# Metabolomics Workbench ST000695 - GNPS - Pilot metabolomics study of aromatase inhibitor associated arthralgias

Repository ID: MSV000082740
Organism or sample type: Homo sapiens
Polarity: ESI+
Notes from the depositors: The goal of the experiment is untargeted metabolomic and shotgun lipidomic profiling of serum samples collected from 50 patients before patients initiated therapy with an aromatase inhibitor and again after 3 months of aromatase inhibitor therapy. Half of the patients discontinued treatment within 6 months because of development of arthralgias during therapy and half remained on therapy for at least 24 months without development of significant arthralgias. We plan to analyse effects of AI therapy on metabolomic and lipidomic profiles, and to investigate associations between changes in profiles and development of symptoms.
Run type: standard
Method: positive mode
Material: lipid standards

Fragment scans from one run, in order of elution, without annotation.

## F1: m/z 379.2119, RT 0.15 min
362.2496 100
361.1223 7
344.2579 13
326.2332 47
308.2204 6
274.9793 8
258.9535 20
257.0073 15
256.9591 10
254.9266 15
251.2018 30
233.1862 8
232.9767 7
214.9536 75
196.9378 13
149.0235 47
101.0610 8
71.0876 8

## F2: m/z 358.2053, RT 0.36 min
341.1616 100
341.0738 66
323.1520 6
323.1064 4
305.0992 3
295.1604 5
256.9478 3
235.1044 6
207.1093 3
191.0802 3
177.1020 5
175.0857 6
147.0558 4
133.0787 11
131.0626 3
103.0335 12
89.0545 9
87.0398 5

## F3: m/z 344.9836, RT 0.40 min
344.9843 83
328.2031 3
328.0800 3
285.0724 3
262.9809 100
180.9768 3
104.9926 25

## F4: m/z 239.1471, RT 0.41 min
222.1576 18
221.1553 18
221.0577 24
180.9748 24
179.1079 5
163.0734 46
162.1175 10
157.0850 100
150.0842 5
133.0881 27
116.9651 49
105.0339 24
95.0650 8
89.0616 13
79.0590 4

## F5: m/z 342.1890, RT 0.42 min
342.1929 100
325.2148 35
325.1538 6
324.1214 6
307.1838 39
307.1468 11
301.1388 93
301.0745 99
281.1967 11
281.1745 74
260.1263 41
260.0750 10
195.0974 9
183.0977 13
165.0919 53
149.0926 8
147.0429 19
57.0709 5

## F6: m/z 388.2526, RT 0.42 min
388.2517 91
371.3112 37
371.2676 5
371.2234 100
353.1718 20
327.1954 7
317.1704 9
306.1373 13
259.1919 10
241.1806 8
177.1098 14
147.0806 5
147.0663 7
133.0968 5
133.0855 11
129.0614 8
89.0586 11
87.9832 5

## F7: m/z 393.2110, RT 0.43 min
393.2062 100
375.1985 2
375.1837 1
349.1927 3
333.0509 1
331.1451 2
315.0125 2
314.9517 2
311.1593 2
311.1170 5
311.0635 3
289.1353 1
250.9426 2
229.1450 3
229.0806 2
228.9812 3
149.0211 3
64.9780 1

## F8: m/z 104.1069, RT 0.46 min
104.1090 100
60.0829 30
59.0791 5
58.0675 17

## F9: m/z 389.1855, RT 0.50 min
389.1842 46
372.3213 4
372.2301 5
371.0556 16
329.0008 3
195.0353 100
134.9792 3
123.0755 2
116.9683 28
107.0764 4
106.0745 17
105.0707 26

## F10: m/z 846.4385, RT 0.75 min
846.4435 24
432.2379 40
415.2112 100
281.1373 4
135.0812 3
119.0867 10

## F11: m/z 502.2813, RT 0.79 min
502.2792 100
493.8270 2
485.2979 3
485.2399 2
467.2722 2
467.1694 3
457.2206 11
439.3196 7
415.2147 23
405.3541 3
353.2460 2
291.2201 1
281.1384 3
135.0803 3
119.0861 11
103.0374 2
88.0770 15
70.0645 1

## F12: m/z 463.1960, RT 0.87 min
463.1978 100
446.1143 10
342.0202 3
195.0343 3
59.0624 31

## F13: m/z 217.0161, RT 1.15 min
217.0174 100
200.2009 7
200.1490 1
199.0971 2
175.9824 4
173.0799 13
158.0244 2
158.0106 4
157.9748 2
157.0166 2
155.0738 7
137.0574 2
127.0566 2
116.9845 2
115.9648 5
111.0425 6
98.9762 11
88.0788 2

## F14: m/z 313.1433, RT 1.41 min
296.2279 4
271.9520 8
239.0665 3
205.0826 30
183.0942 4
149.0231 100
119.0911 9
118.0837 8
91.0554 86
59.0595 4

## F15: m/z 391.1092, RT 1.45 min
299.0930 14
299.0735 23
283.0518 76
281.0555 16
279.1574 9
267.0174 19
227.0389 15
225.0600 82
224.0630 14
223.0657 41
209.0275 58
208.0332 17
207.0312 46
198.9786 14
167.0359 9
151.0387 9
149.0412 22
149.0238 100

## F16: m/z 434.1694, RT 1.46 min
434.1685 100
399.3348 3
389.1164 35
314.9866 4
297.1044 3
297.0803 23
281.0536 14
223.0693 9
177.1277 2
167.0544 6
149.0464 6
116.9700 2

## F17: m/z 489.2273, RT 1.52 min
489.2271 100
392.3458 38
207.1311 7
195.0435 2
119.0481 4
105.0696 28

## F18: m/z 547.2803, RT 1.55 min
547.2799 100
530.3918 2
530.3679 9
487.0409 2
450.3826 1
427.0186 1
404.2273 2
336.2617 1
291.2344 1
248.2095 2
247.2007 2
232.9607 1
209.1122 1
165.0927 1
122.0694 1
119.0863 2
89.0652 1
59.0630 17

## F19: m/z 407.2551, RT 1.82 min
407.2547 100
390.2993 20
390.1199 53
372.2979 34
362.2564 16
354.2551 21
346.9970 12
298.0814 27
282.0500 33
281.0536 12
253.2561 13
226.0457 13
224.0662 58
223.0638 23
222.8839 19
208.0285 20
207.0294 28
155.0094 30

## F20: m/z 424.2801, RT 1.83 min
424.2800 38
407.3365 16
407.2561 100
379.2097 3
363.9915 5
279.1631 4
253.2509 8
239.1472 7
215.0043 3
155.0099 33
149.0225 9
133.0873 2
101.0604 3
98.9855 2
97.1030 3
95.0903 3
89.0596 3
71.0865 3

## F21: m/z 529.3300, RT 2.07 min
529.3297 100
499.7893 5
492.3412 12
492.2723 1
463.2109 1
445.2007 3
433.2722 1
433.2152 2
327.2937 4
316.9506 1
309.2149 1
290.9431 1
240.1028 2
184.0736 1
181.0296 1
162.9480 1
136.9329 1
104.1076 7

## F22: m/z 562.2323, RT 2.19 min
562.2352 100
533.3243 2
532.3469 3
532.3231 4
531.2843 3
502.1225 1
502.0802 17
502.0387 2
482.4141 3
473.2629 4
448.9614 1
439.3159 1
369.2221 2
184.0727 4
104.1110 2
101.8767 1
100.1135 58
83.0884 4

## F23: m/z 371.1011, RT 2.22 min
371.1023 55
355.0725 100
354.3263 3
336.3243 16
329.0096 9
311.0016 7
285.0085 7
281.0515 11
268.9815 7
268.9601 4
268.2640 16
266.9989 53
250.9679 14
195.0359 34
184.8593 4
116.9688 13
73.0488 11
59.0637 15

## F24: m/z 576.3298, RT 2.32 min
576.3289 100
559.3900 15
559.1263 3
541.3326 7
541.1521 3
531.3110 3
531.2745 61
516.2474 3
496.4234 18
479.4062 6
479.3849 5
411.1715 4
397.1974 12
307.1194 7
277.2206 3
263.1270 14
133.0669 7
119.0849 28

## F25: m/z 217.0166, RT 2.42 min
217.0182 100
199.0968 2
175.9852 8
175.0332 1
173.0854 9
158.0122 5
157.0170 4
155.0697 10
148.9578 1
143.0668 1
133.9750 2
133.1004 1
129.0738 1
118.0809 1
111.0464 6
98.9760 14
83.0512 3
55.0555 2

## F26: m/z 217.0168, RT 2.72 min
217.0196 100
200.1112 1
200.0903 1
176.0176 1
175.9884 6
173.0829 7
158.0118 7
157.0140 3
155.0697 5
133.9740 3
127.0789 1
115.9604 2
111.0431 4
101.0584 1
98.9768 13
83.0508 4
55.0559 3
54.9873 1

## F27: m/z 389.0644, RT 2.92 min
389.0677 7
371.0547 22
195.0362 100
134.9789 4
116.9681 27

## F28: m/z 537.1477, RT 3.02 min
537.1412 6
519.1417 7
457.3529 7
445.1202 8
429.0920 4
372.9363 4
371.1023 100
355.0704 98
341.0137 7
326.9602 3
297.0880 8
285.0118 11
282.0498 9
281.0527 27
267.0008 26
223.0638 25
207.0335 8
195.0307 4

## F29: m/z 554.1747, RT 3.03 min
554.1776 20
537.1508 8
519.1401 5
445.1213 3
429.0884 2
371.1027 100
355.0715 76
341.0182 3
299.0625 3
297.0831 6
285.0107 4
281.0520 22
267.0000 16
225.0432 3
223.0644 28
207.0324 7
73.0484 3

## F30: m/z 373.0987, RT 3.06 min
373.1006 61
357.0934 6
357.0690 100
356.1187 20
355.0750 9
328.0860 4
287.0037 6
286.0182 5
285.0047 5
283.0472 10
271.9380 6
270.9783 12
268.9972 61
268.0004 12
267.0023 5
263.2336 11
73.0480 10
59.0615 5

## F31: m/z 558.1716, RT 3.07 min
558.1718 46
541.1500 18
523.1334 11
375.0977 100
374.0992 43
373.0989 78
372.1030 16
371.1006 12
359.0657 59
358.0686 35
357.0697 59
356.0701 10
355.0757 10
283.0466 17
268.9956 16
225.0603 30
224.0636 9
223.0636 12

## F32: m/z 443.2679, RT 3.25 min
443.2692 100
401.2552 2
383.2466 16
345.2302 2
327.2238 31
323.2292 3
309.2107 99
191.0234 2

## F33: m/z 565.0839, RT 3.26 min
565.0859 10
443.2716 5
371.0548 100
353.0385 5
329.0089 11
310.9960 4
195.0349 23

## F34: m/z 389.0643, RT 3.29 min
389.0643 8
371.0548 19
195.0359 100
134.9787 3
116.9683 25

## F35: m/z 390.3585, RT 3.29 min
390.3593 23
373.3157 4
372.0597 47
263.2372 4
196.0405 100
195.0360 100
153.9944 3
134.9787 6
117.9721 13
116.9686 37

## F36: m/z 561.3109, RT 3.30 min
561.3084 36
501.3459 3
367.2789 13
327.2216 2
217.0177 100

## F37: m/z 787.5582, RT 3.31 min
787.5576 96
727.5720 3
727.5373 36
653.4978 18
635.4851 5
461.2757 5
443.3031 3
443.2672 100
401.2531 6
383.2560 4
383.2410 3
327.2153 9
309.2090 20

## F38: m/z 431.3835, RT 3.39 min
431.3853 73
414.3609 4
343.0069 4
312.3011 6
244.1912 7
237.0838 100
228.1944 8
227.1714 3
209.1498 3
195.0351 56
181.1633 3
173.1310 3
163.1476 3
134.9787 3
133.1040 3
116.9667 16
95.0875 3
59.0651 3

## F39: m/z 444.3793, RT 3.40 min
444.3788 100
427.3394 3
427.3061 5
427.2926 2
399.2504 5
384.2529 2
384.2245 3
328.2287 2
328.2146 2
327.2153 2
315.1791 5
311.2985 2
310.2150 17
309.2113 6
235.9561 2
100.1122 1
59.0894 2
59.0625 56

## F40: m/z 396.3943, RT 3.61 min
396.3941 41
379.2528 3
379.2122 43
361.2993 2
361.2147 3
295.1908 3
292.9831 2
261.1483 12
249.0755 8
149.0233 81
119.0705 4
113.1322 8
101.0600 15
71.0867 4
59.0625 100
57.0734 3
55.0562 3

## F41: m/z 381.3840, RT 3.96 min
381.3797 100
364.3057 9
363.3285 4
363.3023 8
346.2679 5
336.3296 26
321.2029 6
319.2953 8
278.9684 10
260.9753 4
260.9581 12
260.9211 6
240.9885 8
232.9918 7
218.9771 10
216.9373 6
195.0394 9
172.9419 11

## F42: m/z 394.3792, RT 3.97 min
394.3785 35
377.3309 10
377.2508 3
293.0021 6
250.9935 3
232.9802 5
195.1236 10
149.0234 3
133.0897 4
59.0629 100

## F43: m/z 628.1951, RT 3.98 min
628.1949 49
611.1672 5
593.1572 8
445.1208 29
429.0884 15
371.1019 100
359.0292 2
355.0705 90
341.0186 16
299.0614 3
297.0827 8
285.0099 4
281.0515 18
266.9997 14
241.0747 3
223.0639 24
207.0324 4
73.0486 2

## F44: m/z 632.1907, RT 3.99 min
632.1908 100
449.1167 21
447.1191 18
433.0850 11
375.0977 49
374.1007 32
373.1004 69
372.0988 16
371.1035 14
359.0654 36
358.0654 25
357.0675 61
356.0706 18
299.0775 9
283.0506 12
268.9979 10
225.0633 16
223.0640 11

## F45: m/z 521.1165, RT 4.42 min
521.1161 34
503.1086 14
299.0605 27
297.0841 14
281.0508 100
225.0455 11
223.0636 94
209.0155 4
207.0328 37
195.0354 15

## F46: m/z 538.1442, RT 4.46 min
538.1457 26
521.1179 37
503.1075 9
415.0374 2
299.0620 27
297.0825 10
281.0514 71
225.0430 14
223.0638 100
209.0111 3
207.0322 31

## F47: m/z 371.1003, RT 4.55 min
371.0958 22
355.0694 47
354.2214 12
329.0101 39
310.9936 37
293.0005 17
281.0546 19
268.9441 13
268.2626 31
266.9966 31
259.1869 12
232.9846 16
195.0359 100
147.0628 11
129.0562 27
116.9687 48
111.0461 12
59.0621 56

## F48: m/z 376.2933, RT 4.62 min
376.2933 100
374.2599 6
359.3149 6
341.3089 7
341.2244 5
274.9372 5
256.9678 1
191.1840 1
186.1228 1
157.0865 2
89.0219 1

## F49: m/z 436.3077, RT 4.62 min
436.3110 100
419.3744 2
419.3174 19
394.3118 4
394.2967 19
391.2928 3
391.2711 2
377.2830 2
376.2875 60
375.0959 1
374.2685 12
275.1576 4
167.0371 2
149.0233 11
127.1502 3
98.9748 3
71.0866 2

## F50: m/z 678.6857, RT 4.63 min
678.6847 98
661.4349 3
341.3553 33
341.1191 4
341.0952 35
340.3492 100
339.3463 99
338.3375 51
324.3252 6
323.3225 19
322.3200 13
321.3140 4
304.3125 20
152.1536 5
135.1181 5

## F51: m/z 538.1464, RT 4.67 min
538.1445 41
521.1172 93
503.1075 29
489.0512 2
415.0380 10
400.9851 12
341.0192 5
326.9672 5
299.0616 29
297.0819 16
281.0504 100
265.0182 3
225.0420 12
223.0629 73
209.0110 3
207.0312 26
149.0445 2
147.0652 4

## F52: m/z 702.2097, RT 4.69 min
702.2115 100
667.1726 15
651.1652 4
507.0930 4
503.0902 3
445.1182 33
429.0880 36
371.1018 48
359.0263 5
355.0717 55
341.0198 23
315.0943 5
297.0806 9
285.0155 4
281.0512 18
266.9988 7
223.0622 13
207.0291 4

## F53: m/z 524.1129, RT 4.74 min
447.1193 13
284.0490 75
283.0513 100
282.0526 70
281.0504 50
226.0592 18
224.0632 36
223.0618 35
195.0317 8

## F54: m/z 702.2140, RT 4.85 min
702.2127 100
685.1853 3
667.1757 14
519.1393 4
445.1192 50
429.0882 50
371.1011 67
359.0279 4
355.0699 75
341.0176 30
315.0936 3
299.0609 3
297.0827 10
285.0079 3
281.0504 19
266.9988 11
223.0635 15
207.0320 3

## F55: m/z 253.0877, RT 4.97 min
253.0892 15
236.1744 3
195.0356 100
152.9871 3
134.9769 5
116.9682 56
114.9514 3
88.9374 2
59.0621 44

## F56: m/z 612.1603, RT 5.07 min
612.1625 97
595.1347 18
547.1581 2
531.8689 6
505.0887 10
489.0579 5
400.9834 7
373.0797 9
371.0988 44
355.0701 100
299.0607 23
297.0832 46
281.0503 86
267.0001 10
265.0187 4
225.0455 3
223.0645 24
207.0336 9

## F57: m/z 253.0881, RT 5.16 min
253.0893 14
195.0359 100
152.9882 3
134.9782 5
116.9682 61
114.9526 2
88.9374 2
59.0627 40

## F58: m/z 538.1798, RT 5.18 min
538.1818 68
521.1164 5
431.1056 9
429.0891 59
371.1011 18
359.0254 5
357.0858 17
355.0699 100
341.0169 32
299.0630 9
297.0807 13
281.0508 53
267.0023 15
265.0215 5
223.0634 16
221.0849 8
209.0476 6
207.0326 12

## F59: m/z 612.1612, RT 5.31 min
612.1634 56
595.1365 24
505.0885 3
373.0813 10
371.1015 5
355.0700 81
299.0620 25
297.0822 70
281.0514 100
266.9997 5
265.0186 2
225.0424 3
223.0635 26
207.0322 9

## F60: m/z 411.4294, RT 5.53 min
411.4284 45
394.2477 6
394.2242 20
366.3749 10
327.2851 5
293.0063 20
280.1596 4
262.1484 6
250.9928 5
232.9845 3
217.0187 100
195.0377 16
150.0281 15
149.0249 19
59.0630 6
